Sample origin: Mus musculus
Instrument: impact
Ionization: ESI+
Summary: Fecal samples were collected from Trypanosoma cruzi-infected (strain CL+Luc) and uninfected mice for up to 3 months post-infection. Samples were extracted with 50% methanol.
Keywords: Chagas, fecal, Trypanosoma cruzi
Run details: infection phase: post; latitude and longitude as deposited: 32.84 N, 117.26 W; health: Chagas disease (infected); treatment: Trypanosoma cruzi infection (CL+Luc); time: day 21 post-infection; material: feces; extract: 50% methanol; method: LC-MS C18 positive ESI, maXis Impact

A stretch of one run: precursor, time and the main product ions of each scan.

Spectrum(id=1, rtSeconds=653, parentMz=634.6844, mass=np.array([504.3311,446.2879,388.2455,519.3248,631.4149,226.9551,410.2642,117.0972,424.2733,631.1707,632.4294,569.3788,621.4194,175.1366,482.3218,540.3599,505.3337,461.2903,475.3038,447.2779,570.3698,419.2620,177.1183,439.2711,563.3652,467.3016,630.6979,591.8935]), rel=np.array([1.00,0.98,0.85,0.85,0.81,0.71,0.70,0.69,0.67,0.66,0.65,0.59,0.58,0.58,0.58,0.58,0.57,0.56,0.55,0.55,0.55,0.54,0.53,0.53,0.51,0.50,0.48,0.48]))

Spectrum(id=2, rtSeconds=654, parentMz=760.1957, mass=np.array([117.0966,496.3329,758.5154,737.5033,758.0143,461.2969,519.3434,175.1366,432.2744,435.2557,403.2514,447.2943,563.3778,490.3140,505.3398,467.3066,409.2679,438.2905,758.2698,757.4900,380.2468,621.4183,389.2508,519.8445,157.1276,233.1783,622.4155,186.1265]), rel=np.array([1.00,0.91,0.85,0.84,0.81,0.77,0.77,0.76,0.76,0.74,0.70,0.70,0.69,0.69,0.68,0.68,0.67,0.66,0.64,0.64,0.63,0.63,0.61,0.61,0.59,0.59,0.59,0.54]))

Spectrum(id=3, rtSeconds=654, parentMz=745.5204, mass=np.array([117.0957,497.3230,439.2798,389.2520,679.4569,737.4988,447.2960,381.2383,438.2877,391.2336,115.0812,175.1382,410.2575,482.3153,565.3554,555.3660,505.3337,409.2684,504.3316,526.3436,725.2398,467.3090,233.1781,739.4849,99.0857,424.2752,468.2982,563.3713]), rel=np.array([1.00,0.91,0.74,0.71,0.66,0.63,0.62,0.60,0.56,0.56,0.54,0.53,0.53,0.52,0.49,0.47,0.47,0.47,0.46,0.46,0.45,0.43,0.42,0.41,0.41,0.40,0.40,0.39]))

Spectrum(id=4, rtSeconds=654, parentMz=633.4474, mass=np.array([630.4304,630.1789,629.9312,630.6777,630.9236,631.4030,226.9563,631.1790,410.2577,175.1396,133.0912,505.3269,158.9651,475.3099,631.6747,417.2711,453.2908,460.8044,467.3091,534.3419,90.9822,151.0886,483.3117,87.0493,440.2681,447.2863,504.3269,446.2812]), rel=np.array([1.00,0.90,0.47,0.44,0.34,0.12,0.11,0.10,0.09,0.07,0.07,0.06,0.05,0.05,0.05,0.05,0.05,0.05,0.05,0.05,0.05,0.05,0.05,0.05,0.05,0.05,0.05,0.05]))

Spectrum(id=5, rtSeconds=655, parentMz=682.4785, mass=np.array([680.7209,679.4598,447.2954,489.3199,680.4672,431.2812,680.9684,460.3026,438.2921,505.3342,563.3768,409.2692,433.2788,389.2537,665.4479,117.0958,549.3628,621.4227,467.3100,175.1378,491.3199,496.3339,607.4087,460.8076,375.2393,666.4522,402.2635,518.3454]), rel=np.array([1.00,0.81,0.78,0.70,0.67,0.67,0.66,0.65,0.64,0.63,0.59,0.59,0.58,0.53,0.52,0.50,0.49,0.49,0.48,0.45,0.45,0.45,0.42,0.41,0.40,0.40,0.39,0.36]))

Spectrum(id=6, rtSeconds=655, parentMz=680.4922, mass=np.array([677.7106,677.9595,677.4588,678.2119,678.4582,447.2948,431.2865,678.7086,389.2547,563.3796,505.3371,621.4203,409.2693,117.0970,665.4485,491.3239,438.2919,489.3263,380.2505,433.2797,402.2654,467.3126,496.3313,175.1363,431.7855,549.3630,607.4017,460.3034]), rel=np.array([1.00,0.80,0.79,0.50,0.24,0.19,0.14,0.14,0.13,0.13,0.12,0.12,0.11,0.11,0.11,0.10,0.10,0.10,0.10,0.09,0.09,0.09,0.09,0.08,0.08,0.08,0.08,0.08]))

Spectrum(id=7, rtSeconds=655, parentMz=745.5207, mass=np.array([526.3486,117.0966,438.2917,497.3245,410.2591,563.3779,468.3021,505.3360,467.3090,737.4997,584.3865,496.3340,447.2977,725.4912,439.2841,389.2550,621.4185,679.4593,409.2743,681.4388,233.1767,725.2422,157.1235,99.0858,391.2365,555.3653,555.8669,739.4844]), rel=np.array([1.00,0.99,0.89,0.85,0.77,0.76,0.75,0.72,0.70,0.70,0.65,0.64,0.64,0.63,0.61,0.57,0.57,0.57,0.56,0.52,0.51,0.49,0.47,0.47,0.46,0.45,0.44,0.43]))

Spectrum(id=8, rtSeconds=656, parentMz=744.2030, mass=np.array([740.8354,740.4925,117.0958,389.2521,175.1359,409.2729,741.1660,497.3220,447.2933,468.3028,410.2622,737.5052,725.2383,563.3822,739.4867,438.2946,725.4924,741.5078,565.3589,679.4560,621.4152,439.2797,505.3390,87.0500,380.2484,157.1258,562.3768,738.5106]), rel=np.array([1.00,0.95,0.58,0.55,0.52,0.51,0.49,0.48,0.46,0.45,0.45,0.45,0.41,0.40,0.40,0.39,0.39,0.37,0.37,0.35,0.34,0.33,0.32,0.30,0.29,0.29,0.28,0.28]))

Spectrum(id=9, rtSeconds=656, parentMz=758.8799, mass=np.array([755.1796,117.0961,447.2945,548.3600,755.5057,175.1369,756.4906,403.2498,490.3128,505.3348,467.3126,737.5017,151.0895,157.1235,438.2940,563.3766,755.8486,519.8403,606.4059,519.3353,99.0858,667.4524,461.2949,380.2531,216.9271,679.4615,554.3751,115.0798]), rel=np.array([1.00,0.98,0.89,0.83,0.81,0.79,0.78,0.77,0.77,0.76,0.64,0.60,0.55,0.55,0.54,0.54,0.54,0.53,0.53,0.53,0.50,0.49,0.49,0.47,0.46,0.46,0.46,0.46]))

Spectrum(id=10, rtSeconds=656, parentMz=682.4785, mass=np.array([679.4590,447.2959,680.4667,431.2840,117.0958,402.2608,467.3135,665.4470,680.7170,389.2543,433.2788,438.2912,680.9683,175.1378,496.3328,460.3031,505.3369,489.3214,380.2495,409.2696,549.3624,607.4045,666.6999,563.3730,621.4182,375.2381,666.4551,491.3195]), rel=np.array([1.00,0.98,0.83,0.81,0.81,0.77,0.76,0.73,0.72,0.71,0.71,0.69,0.69,0.67,0.64,0.64,0.64,0.60,0.60,0.58,0.58,0.57,0.56,0.55,0.54,0.53,0.51,0.51]))

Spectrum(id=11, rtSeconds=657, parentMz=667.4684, mass=np.array([447.2948,505.3380,438.2894,467.3138,621.4189,409.2693,563.3799,496.3327,389.2539,117.0962,380.2489,525.3517,467.8119,186.1276,496.8347,175.1369,554.3754,351.2296,525.8548,583.3961,438.7920,331.2116,409.7717,313.2036,371.2421,157.1264]), rel=np.array([1.00,0.80,0.80,0.79,0.74,0.72,0.67,0.64,0.61,0.54,0.48,0.42,0.39,0.36,0.35,0.35,0.34,0.34,0.33,0.32,0.31,0.28,0.28,0.27,0.26,0.24]))

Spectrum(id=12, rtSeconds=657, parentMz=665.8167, mass=np.array([389.2523,447.2962,621.4215,467.3115,438.2899,505.3380,409.2702,563.3800,117.0957,496.3323,662.9562,380.2479,525.3545,175.1375,409.7732,186.1270,438.7909,662.7087,663.4535,467.8123,371.2448,496.8329,662.4459,351.2287,313.2024,622.4236,233.1788,157.1261]), rel=np.array([1.00,0.98,0.89,0.75,0.75,0.71,0.67,0.64,0.60,0.56,0.55,0.53,0.47,0.45,0.41,0.39,0.39,0.39,0.36,0.34,0.33,0.30,0.30,0.28,0.27,0.27,0.27,0.27]))

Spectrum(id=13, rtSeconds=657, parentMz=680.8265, mass=np.array([677.9603,677.7098,677.4589,678.2128,678.4641,505.3336,431.2822,467.3108,389.2556,678.7046,447.2938,433.2762,409.2716,563.3777,666.4537,665.4458,460.3033,175.1374,489.3240,438.2911,491.3190,496.3321,313.2039,402.2615,117.0950,621.4202,607.4065,666.9524]), rel=np.array([1.00,0.98,0.57,0.53,0.30,0.16,0.15,0.14,0.14,0.14,0.14,0.13,0.13,0.12,0.12,0.12,0.12,0.11,0.11,0.11,0.10,0.10,0.10,0.10,0.10,0.10,0.10,0.09]))

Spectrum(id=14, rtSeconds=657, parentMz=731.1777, mass=np.array([731.1671,447.2954,621.4189,679.4664,438.2917,446.2910,475.3106,233.1800,505.3398,563.3824,417.2647,175.1356,504.3274,682.4666,511.3385,467.3117,389.2510,409.2706,380.2471,405.2474,388.2436,727.9764,714.4854,713.9863,637.4077,727.4920,728.4808,714.2375]), rel=np.array([1.00,0.04,0.04,0.04,0.04,0.04,0.03,0.03,0.03,0.03,0.03,0.03,0.03,0.03,0.03,0.03,0.02,0.02,0.02,0.02,0.02,0.02,0.02,0.02,0.02,0.02,0.02,0.02]))

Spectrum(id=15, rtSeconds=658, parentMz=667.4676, mass=np.array([447.2942,409.2702,438.2919,467.3104,563.3797,389.2542,621.4193,505.3367,496.3318,380.2477,525.3530,117.0958,175.1378,409.7711,438.7946,554.3751,496.8349,313.2018,467.8124,351.2286,186.1281,525.8525,622.4232,331.2129,380.7536,506.3403,87.0503]), rel=np.array([1.00,0.91,0.85,0.83,0.82,0.79,0.78,0.77,0.66,0.52,0.48,0.47,0.42,0.40,0.40,0.37,0.36,0.35,0.34,0.31,0.31,0.31,0.29,0.29,0.28,0.27,0.27]))

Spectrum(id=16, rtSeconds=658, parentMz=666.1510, mass=np.array([447.2953,438.2906,505.3346,621.4195,467.3125,389.2531,563.3792,380.2498,409.2700,117.0955,496.3337,175.1374,438.7907,525.3575,554.3732,313.2019,467.8123,496.8330,409.7727,371.2424,448.2985,380.7516,99.0859,331.2111,525.8574,215.1494,233.1787,351.2294]), rel=np.array([1.00,0.84,0.83,0.78,0.76,0.72,0.71,0.62,0.61,0.53,0.53,0.47,0.45,0.39,0.33,0.31,0.30,0.30,0.28,0.27,0.26,0.25,0.25,0.25,0.24,0.23,0.23,0.23]))

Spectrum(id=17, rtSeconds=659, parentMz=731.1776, mass=np.array([475.3101,505.3353,467.3134,504.3254,679.4628,417.2675,621.4248,438.2922,447.2948,117.0948,563.3774,175.1375,446.2893,533.3519,637.4144,496.3345,533.8523,388.2451,409.2677,389.2553,438.7960,562.3693,380.2479,405.2513,475.8123,709.4673,695.4588,233.1778]), rel=np.array([1.00,0.90,0.90,0.81,0.77,0.74,0.74,0.70,0.70,0.68,0.66,0.64,0.59,0.59,0.59,0.59,0.59,0.57,0.57,0.54,0.53,0.52,0.48,0.48,0.47,0.46,0.46,0.44]))

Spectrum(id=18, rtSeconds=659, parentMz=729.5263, mass=np.array([447.2928,726.1597,117.0958,446.2870,726.4872,725.9882,504.3263,389.2558,175.1379,388.2464,727.4807,714.2349,726.2426,505.3338,726.8323,695.4547,563.3836,409.2701,446.7896,727.9831,637.4132,725.8249,679.4590,533.3483,621.4236,402.2591,233.1783,467.3109]), rel=np.array([1.00,0.87,0.85,0.83,0.77,0.75,0.70,0.69,0.68,0.66,0.60,0.58,0.58,0.58,0.56,0.56,0.55,0.54,0.51,0.50,0.49,0.49,0.46,0.45,0.45,0.45,0.44,0.44]))

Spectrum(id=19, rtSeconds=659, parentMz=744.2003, mass=np.array([740.8303,740.5007,725.2479,737.5021,467.3134,468.3044,175.1372,438.2907,497.3251,391.2305,621.4183,447.2952,409.2722,741.1680,505.3329,410.2520,740.7488,741.4913,679.4641,117.0974,439.2840,381.2387,667.7922,725.4881,739.4837,555.3646,725.7491,389.2518]), rel=np.array([1.00,0.97,0.84,0.82,0.80,0.80,0.71,0.71,0.70,0.66,0.66,0.64,0.64,0.63,0.59,0.56,0.53,0.49,0.48,0.47,0.46,0.45,0.42,0.40,0.40,0.39,0.39,0.38]))

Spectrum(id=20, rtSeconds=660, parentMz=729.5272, mass=np.array([175.1386,726.4928,725.8226,504.3267,117.0960,389.2505,447.2934,405.2477,438.2899,679.4595,533.3530,726.1602,621.4180,467.3096,446.2858,417.2664,725.7391,475.3095,505.3329,727.9766,99.0857,409.2691,496.3315,563.3771,725.9819,463.2899,714.4876,695.4528]), rel=np.array([1.00,0.98,0.94,0.92,0.89,0.87,0.86,0.84,0.83,0.82,0.82,0.82,0.80,0.79,0.77,0.75,0.74,0.73,0.71,0.69,0.66,0.65,0.62,0.61,0.61,0.59,0.57,0.57]))

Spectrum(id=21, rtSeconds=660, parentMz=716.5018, mass=np.array([714.2323,714.4836,714.7349,713.9836,714.9855,389.2494,380.2466,447.2906,505.3381,438.2922,667.7938,679.4628,540.3610,424.2741,117.0964,467.3117,667.4583,175.1379,563.3785,409.2709,477.3102,453.2946,496.3301,482.3157,709.4758,395.2522,621.4229,424.7767]), rel=np.array([1.00,0.79,0.49,0.47,0.27,0.14,0.13,0.12,0.12,0.12,0.11,0.11,0.10,0.10,0.10,0.10,0.10,0.10,0.10,0.10,0.09,0.09,0.09,0.08,0.08,0.08,0.08,0.08]))

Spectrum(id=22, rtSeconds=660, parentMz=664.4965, mass=np.array([409.2674,447.2950,505.3358,438.2895,621.4193,467.3117,389.2527,496.3328,563.3773,380.2491,117.0955,175.1371,438.7921,351.2286,467.8144,525.3539,409.7726,554.3726,496.8340,583.3945,622.4270,313.2044,331.2122,448.2971,186.1292,662.4481,233.1800,157.1075]), rel=np.array([1.00,0.97,0.95,0.90,0.86,0.76,0.69,0.68,0.59,0.59,0.50,0.45,0.42,0.38,0.38,0.36,0.36,0.35,0.34,0.34,0.33,0.31,0.31,0.28,0.28,0.27,0.27,0.26]))

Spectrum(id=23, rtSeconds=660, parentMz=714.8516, mass=np.array([117.0961,667.4603,419.2621,621.4174,679.4617,447.2972,409.2721,667.7891,467.3103,511.8366,505.3306,651.4300,395.2535,389.2503,525.3527,424.2744,482.3152,711.8120,175.1372,569.3763,233.1784,709.4703,563.3824,380.2462,453.2940,477.3023,157.1246,668.1278]), rel=np.array([1.00,0.90,0.84,0.80,0.78,0.75,0.74,0.72,0.69,0.67,0.66,0.61,0.59,0.58,0.58,0.57,0.57,0.57,0.57,0.57,0.54,0.54,0.53,0.53,0.52,0.52,0.51,0.49]))

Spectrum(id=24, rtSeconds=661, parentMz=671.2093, mass=np.array([667.7913,668.1257,668.4591,667.4574,668.7944,669.1292,669.4370,668.2006,667.9528]), rel=np.array([1.00,0.92,0.40,0.24,0.16,0.05,0.02,0.01,0.01]))

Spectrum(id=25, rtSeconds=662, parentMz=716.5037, mass=np.array([714.2367,714.4852,713.9838,714.7357,714.9861,453.2971,117.0959,447.2957,621.4199,419.2635,175.1370,482.3166,389.2531,409.2674,438.2913,679.4647,505.3372,709.4808,496.3331,366.2342,667.7910,467.3120,511.3383,540.3593,467.8119,424.2730,667.4604,710.4741]), rel=np.array([1.00,0.88,0.66,0.47,0.36,0.23,0.21,0.21,0.20,0.19,0.19,0.19,0.18,0.17,0.16,0.16,0.15,0.15,0.15,0.14,0.14,0.14,0.14,0.14,0.14,0.13,0.12,0.12]))

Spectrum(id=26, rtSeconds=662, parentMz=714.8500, mass=np.array([511.3388,438.2878,621.4192,505.3353,679.4628,540.3605,424.2766,447.2934,667.7880,175.1360,482.3202,563.3694,651.4296,709.4705,477.3039,409.2693,157.1281,117.0966,389.2518,419.2629,115.0815,395.2563,525.3536,667.4561,535.3474,711.4783,233.1785,467.3108]), rel=np.array([1.00,0.97,0.89,0.88,0.87,0.86,0.84,0.83,0.80,0.79,0.77,0.76,0.73,0.72,0.71,0.69,0.68,0.66,0.66,0.66,0.64,0.63,0.62,0.60,0.59,0.56,0.55,0.54]))

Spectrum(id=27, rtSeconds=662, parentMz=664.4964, mass=np.array([447.2944,438.2915,467.3118,621.4186,505.3374,409.2700,389.2541,496.3334,563.3785,117.0957,380.2494,525.3521,467.8142,438.7926,175.1374,496.8350,371.2430,622.4232,313.2000,331.2134,448.2974,233.1785,409.7726,506.3373,583.3955,351.2270,554.3740,554.8737]), rel=np.array([1.00,0.84,0.79,0.73,0.70,0.70,0.69,0.65,0.62,0.56,0.56,0.48,0.42,0.40,0.40,0.32,0.32,0.28,0.28,0.27,0.27,0.27,0.27,0.26,0.26,0.24,0.22,0.22]))

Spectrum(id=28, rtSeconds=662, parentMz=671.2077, mass=np.array([667.7924,668.1266,668.4611,667.4576,668.7960,669.1305,669.4584,667.9508]), rel=np.array([1.00,0.93,0.39,0.24,0.15,0.05,0.01,0.01]))

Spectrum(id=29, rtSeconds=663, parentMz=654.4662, mass=np.array([651.6984,651.9512,652.2016,651.4482,652.4498,563.3743,447.2963,389.2532,505.3329,117.0961,621.4190,438.2950,533.3539,446.2870,562.3762,467.3123,439.2872,175.1340,620.4172,652.6952,371.2418,157.1297,504.3323,641.4402,583.3947,388.2457,99.0854,133.0909]), rel=np.array([1.00,0.57,0.56,0.47,0.27,0.15,0.15,0.13,0.12,0.12,0.11,0.09,0.09,0.08,0.08,0.08,0.08,0.07,0.07,0.07,0.07,0.06,0.06,0.06,0.06,0.06,0.06,0.06]))

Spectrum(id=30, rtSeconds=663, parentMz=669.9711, mass=np.array([667.7936,667.4588,668.1281,668.4622,666.9547,666.7053,667.2053,666.4532,667.1072,666.7800,667.9557]), rel=np.array([1.00,0.89,0.62,0.27,0.08,0.08,0.06,0.05,0.03,0.02,0.01]))

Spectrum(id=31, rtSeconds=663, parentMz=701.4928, mass=np.array([699.4762,698.9752,699.2261,699.9824,699.7291,698.4568,117.0957,682.4637,563.3790,505.3381,438.2893,431.2890,409.2748,467.3070,447.2961,226.9572,682.1371,665.4483,525.3544,389.2527,682.2112,433.2783,460.3053,621.4200,375.2356,518.8497,157.1279,371.2449]), rel=np.array([1.00,0.79,0.77,0.61,0.60,0.47,0.38,0.37,0.34,0.33,0.33,0.27,0.27,0.27,0.25,0.24,0.24,0.23,0.23,0.23,0.23,0.23,0.22,0.22,0.20,0.19,0.19,0.18]))

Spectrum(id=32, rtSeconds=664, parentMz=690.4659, mass=np.array([667.7938,667.4624,668.1297,688.4717,688.2218,687.4737,688.7237,687.1401,668.4592,686.8055,687.9690,670.9492,687.8136,668.7988,671.4544,688.1392,671.2026,467.3200,216.9287,671.6957,677.4631,117.0965,671.9402,576.3911,621.4197,175.1333,687.2125,453.2935]), rel=np.array([1.00,0.73,0.67,0.65,0.62,0.50,0.43,0.41,0.37,0.35,0.26,0.17,0.17,0.16,0.15,0.11,0.11,0.08,0.08,0.08,0.07,0.07,0.05,0.05,0.05,0.05,0.05,0.05]))

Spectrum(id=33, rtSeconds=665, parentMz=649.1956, mass=np.array([647.4334,496.3340,645.6809,117.0974,438.2833,525.8574,475.3088,621.4215,374.2312,133.0897,409.2690,467.3090,417.2704,380.2509,447.2930,505.3300,583.4061,563.3804,613.4103,525.3471,554.3669,446.2897,496.8268,646.4357,175.1380,504.3287,115.0798]), rel=np.array([1.00,0.63,0.59,0.56,0.51,0.50,0.49,0.49,0.49,0.48,0.48,0.47,0.45,0.42,0.41,0.40,0.38,0.38,0.38,0.37,0.37,0.36,0.36,0.36,0.35,0.34,0.33]))

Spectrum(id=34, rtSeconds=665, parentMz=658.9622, mass=np.array([655.9479,655.6962,655.4478,656.1970,656.4490,438.2874,656.6940,467.3128,389.2514,117.0958,409.2738,496.3326,505.3382,447.2935,380.2538,656.9440,563.3737,621.4241,175.1376,467.8128,468.3163,157.1258,603.4117,108.0916,233.1777,503.3257,525.3548,313.2023]), rel=np.array([1.00,0.92,0.68,0.59,0.28,0.11,0.10,0.10,0.09,0.09,0.09,0.08,0.08,0.08,0.07,0.07,0.06,0.06,0.06,0.05,0.04,0.04,0.04,0.04,0.04,0.04,0.04,0.04]))

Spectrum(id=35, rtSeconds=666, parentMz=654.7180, mass=np.array([651.7003,651.9493,652.2030,651.4501,652.4512,438.2919,525.3505,533.3502,117.0959,621.4207,175.1368,505.3313,496.3307,518.3461,475.3122,409.2689,389.2546,157.1275,652.7020,380.2428,447.2945,467.3111,496.8328,446.2931,526.3539,554.3720,547.3612,405.2420]), rel=np.array([1.00,0.70,0.49,0.44,0.21,0.16,0.15,0.13,0.12,0.11,0.11,0.10,0.10,0.10,0.09,0.08,0.08,0.08,0.08,0.08,0.08,0.08,0.07,0.07,0.07,0.07,0.07,0.07]))

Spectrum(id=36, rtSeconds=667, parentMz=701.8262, mass=np.array([699.4775,699.2288,467.3148,621.4188,431.2853,438.2921,518.3450,505.3320,447.2943,389.2514,433.2781,491.3211,489.3215,460.3065,679.4664,117.0964,698.9640,563.3774,496.3355,380.2504,402.2659,549.3621,409.2711,607.4043,175.1369,373.2406,699.7338,375.2401]), rel=np.array([1.00,0.87,0.73,0.72,0.69,0.66,0.63,0.62,0.57,0.56,0.55,0.54,0.52,0.52,0.52,0.50,0.50,0.50,0.49,0.48,0.47,0.46,0.46,0.46,0.44,0.41,0.40,0.39]))

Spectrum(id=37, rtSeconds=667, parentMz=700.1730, mass=np.array([489.3283,438.2902,698.4529,621.4185,679.4609,447.2941,607.4027,175.1359,496.3340,117.0960,505.3338,380.2537,389.2550,402.2604,460.3031,433.2793,467.3116,665.4487,431.2827,409.2696,157.1283,696.9625,344.2173,373.2387,554.3727,680.4620,563.3751,491.3253]), rel=np.array([1.00,0.74,0.72,0.71,0.70,0.68,0.67,0.67,0.66,0.65,0.63,0.63,0.62,0.61,0.61,0.59,0.58,0.49,0.49,0.47,0.47,0.46,0.42,0.42,0.42,0.42,0.42,0.41]))

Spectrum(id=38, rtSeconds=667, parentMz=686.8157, mass=np.array([667.4557,679.4616,667.7903,409.2693,447.2961,467.3130,563.3779,117.0954,668.1270,186.1266,671.1975,621.4185,505.3348,666.4550,496.3363,175.1363,389.2527,666.7023,438.2905,380.2483,525.3569,467.8169,226.9546,667.2086,438.7946,670.9506,87.0488,666.9604]), rel=np.array([1.00,0.93,0.91,0.87,0.83,0.75,0.65,0.59,0.54,0.52,0.52,0.50,0.50,0.49,0.48,0.46,0.43,0.41,0.40,0.38,0.38,0.36,0.34,0.33,0.32,0.30,0.29,0.29]))

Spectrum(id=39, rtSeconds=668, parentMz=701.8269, mass=np.array([431.2865,447.2917,489.3235,665.4451,460.3014,505.3366,409.2700,496.3305,679.4610,438.2900,699.2295,117.0961,433.2793,699.4781,389.2532,467.3085,380.2502,607.4036,99.0859,438.7941,621.4180,525.3541,549.3619,518.3438,402.2611,563.3758,699.7266,157.1260]), rel=np.array([1.00,0.83,0.76,0.71,0.70,0.69,0.69,0.69,0.68,0.66,0.66,0.66,0.64,0.62,0.57,0.56,0.55,0.53,0.50,0.50,0.48,0.48,0.47,0.47,0.46,0.46,0.45,0.44]))

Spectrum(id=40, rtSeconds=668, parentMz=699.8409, mass=np.array([433.2780,117.0959,696.4575,696.7137,679.4620,696.9625,447.2971,460.3018,505.3367,431.2844,438.2884,665.4435,175.1386,491.3203,621.4205,467.3139,549.3613,518.3438,489.3206,409.2716,373.2400,563.3763,554.3727,389.2520,157.1263,375.2396,697.4670,186.1295]), rel=np.array([1.00,0.93,0.93,0.92,0.91,0.89,0.81,0.73,0.70,0.68,0.67,0.66,0.65,0.63,0.63,0.61,0.60,0.58,0.56,0.55,0.54,0.54,0.53,0.53,0.49,0.49,0.48,0.47]))

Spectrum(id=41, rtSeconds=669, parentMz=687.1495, mass=np.array([687.1397,447.2954,679.4647,621.4214,409.2687,389.2523,467.3116,438.2915,505.3357,438.7930,563.3793,667.4534,525.3544,117.0959,467.8124,496.8351,380.2481,685.4576,409.7704,667.7947,496.3285,666.7072,175.1372,554.3734,233.1776,680.4620,87.0487,445.2831]), rel=np.array([1.00,0.10,0.07,0.06,0.06,0.06,0.06,0.06,0.05,0.05,0.05,0.05,0.04,0.04,0.04,0.04,0.04,0.04,0.03,0.03,0.03,0.03,0.03,0.03,0.03,0.02,0.02,0.02]))

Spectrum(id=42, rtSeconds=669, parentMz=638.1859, mass=np.array([638.1774,133.0896,453.2940,475.3077,377.2165,226.9563,562.3687,497.8260,409.2708,635.4335,477.3087,482.3194,518.3403,512.8300,117.0950,512.3197,519.3289,449.2728,533.3502,439.2760,425.2629,511.3269,395.2516,446.2834,417.2659,468.3001,359.2210,395.7558]), rel=np.array([1.00,0.06,0.05,0.04,0.04,0.03,0.03,0.03,0.03,0.03,0.03,0.03,0.03,0.03,0.03,0.03,0.03,0.03,0.03,0.03,0.03,0.03,0.03,0.03,0.03,0.03,0.02,0.02]))

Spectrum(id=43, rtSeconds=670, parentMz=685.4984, mass=np.array([682.4632,447.2921,438.2913,682.2056,563.3733,621.4195,117.0967,409.2687,505.3361,467.3107,389.2536,679.4614,496.3320,438.7952,681.9482,175.1373,525.3534,380.2465,496.8342,467.8077,554.3712,622.4265,682.7957,351.2278,233.1768,682.7031,683.1353,680.4682]), rel=np.array([1.00,0.84,0.69,0.67,0.66,0.65,0.65,0.65,0.65,0.63,0.62,0.55,0.54,0.46,0.44,0.44,0.44,0.41,0.33,0.33,0.32,0.30,0.29,0.28,0.27,0.27,0.26,0.26]))

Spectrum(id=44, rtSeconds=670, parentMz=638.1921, mass=np.array([424.2716,117.0959,410.2556,87.0494,511.3345,482.8184,512.3239,555.8607,461.2938,526.3405,371.2448,454.2988,99.0869,548.3536,395.2510,396.2454,388.2447,432.2756,562.3682,591.3925,366.2335,81.0380,175.1357,133.0930,453.2895,482.3254,405.2494,599.3974]), rel=np.array([1.00,0.80,0.64,0.63,0.59,0.58,0.58,0.55,0.53,0.53,0.51,0.51,0.48,0.46,0.45,0.45,0.45,0.44,0.44,0.44,0.44,0.43,0.43,0.42,0.42,0.42,0.41,0.41]))

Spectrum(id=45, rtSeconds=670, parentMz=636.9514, mass=np.array([633.9348,226.9558,633.6839,633.4283,540.3574,634.1758,634.4332,497.3268,505.3313,634.6729,563.3702,533.3501,613.4158,446.2865,117.0967,133.0891,467.3125,175.1370,569.3724,186.1300,417.2633,482.3111,511.3374,87.0502,453.2860,511.8456,389.2511,525.3559]), rel=np.array([1.00,0.70,0.67,0.64,0.59,0.56,0.56,0.56,0.54,0.53,0.50,0.49,0.49,0.47,0.46,0.44,0.43,0.41,0.41,0.40,0.40,0.39,0.39,0.38,0.38,0.38,0.37,0.37]))

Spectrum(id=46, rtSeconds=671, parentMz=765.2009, mass=np.array([409.2728,380.2450,762.0165,497.3220,737.4943,467.3085,468.2999,525.3480,762.5262,417.2679,679.4529,701.8168,761.5076,389.2498,526.3415,402.2638,555.3571,761.7623,621.4172,410.2575,467.8155,117.0950,99.0860,584.3837,226.9534,391.2284,763.5070,87.0494]), rel=np.array([1.00,0.84,0.83,0.71,0.69,0.69,0.65,0.61,0.58,0.56,0.53,0.53,0.53,0.50,0.50,0.50,0.50,0.48,0.46,0.45,0.44,0.44,0.43,0.43,0.41,0.40,0.40,0.39]))

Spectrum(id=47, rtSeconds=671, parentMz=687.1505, mass=np.array([409.2688,389.2539,438.2908,447.2943,467.3096,496.3346,621.4196,505.3360,679.4626,563.3775,525.3531,380.2520,685.4567,175.1376,554.3759,117.0963,186.1276,409.7678,467.8123,680.4666,438.7920,351.2301,313.2034,496.8360,583.3972,622.4265,87.0504,157.1095]), rel=np.array([1.00,0.92,0.83,0.79,0.74,0.68,0.68,0.66,0.65,0.64,0.63,0.63,0.57,0.49,0.47,0.43,0.39,0.36,0.35,0.34,0.34,0.32,0.31,0.31,0.29,0.26,0.26,0.25]))

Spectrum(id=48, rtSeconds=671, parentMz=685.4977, mass=np.array([679.4626,447.2945,467.3118,438.2891,389.2542,505.3368,117.0967,563.3795,409.2693,621.4158,496.3325,380.2455,175.1361,467.8154,525.3508,525.8585,554.3763,682.4579,680.4669,409.7748,682.2061,313.2007,622.4218,438.7940,496.8330,681.9561,331.2121,99.0867]), rel=np.array([1.00,0.97,0.77,0.67,0.65,0.65,0.64,0.63,0.62,0.62,0.59,0.58,0.52,0.44,0.42,0.40,0.37,0.37,0.34,0.33,0.32,0.31,0.29,0.29,0.28,0.28,0.28,0.26]))

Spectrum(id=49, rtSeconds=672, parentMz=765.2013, mass=np.array([762.0159,117.0967,447.2968,761.5214,679.4597,737.5067,467.3054,438.2899,410.2630,621.4216,186.1279,762.2645,409.2708,505.3338,555.3630,468.3005,439.7821,739.4905,525.3458,381.2419,177.1168,468.8100,761.7676,391.2364,762.5132,460.3018,497.3201,497.8221]), rel=np.array([1.00,0.73,0.66,0.64,0.59,0.59,0.57,0.54,0.54,0.51,0.50,0.50,0.50,0.47,0.47,0.47,0.46,0.46,0.46,0.45,0.45,0.44,0.41,0.41,0.40,0.39,0.39,0.39]))

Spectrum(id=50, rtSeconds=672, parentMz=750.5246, mass=np.array([750.5142,701.8130,746.7617,438.2936,446.2860,117.0957,563.3729,747.0151,504.3267,747.5048,533.3458,313.2007,475.3073,702.1566,737.5028,431.2798,591.3877,747.2609,157.1254,533.8525,748.5155,525.3532,707.9703,389.2483,679.4581,409.2701,621.4251,505.3377]), rel=np.array([1.00,0.04,0.04,0.03,0.03,0.03,0.03,0.03,0.03,0.03,0.03,0.03,0.03,0.03,0.03,0.02,0.02,0.02,0.02,0.02,0.02,0.02,0.02,0.02,0.02,0.02,0.02,0.02]))

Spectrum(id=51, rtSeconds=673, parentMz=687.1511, mass=np.array([679.4608,447.2963,438.2911,409.2711,467.3143,621.4212,505.3372,685.4596,563.3793,389.2546,496.3322,525.3557,380.2491,117.0965,438.7938,467.8152,175.1378,680.4640,554.3777,371.2434,313.2018,233.1786,409.7701,351.2290,583.3961,496.8316,622.4235,157.1271]), rel=np.array([1.00,0.98,0.97,0.94,0.93,0.86,0.83,0.74,0.73,0.66,0.64,0.52,0.50,0.49,0.42,0.42,0.39,0.38,0.38,0.37,0.34,0.33,0.33,0.32,0.30,0.29,0.28,0.26]))
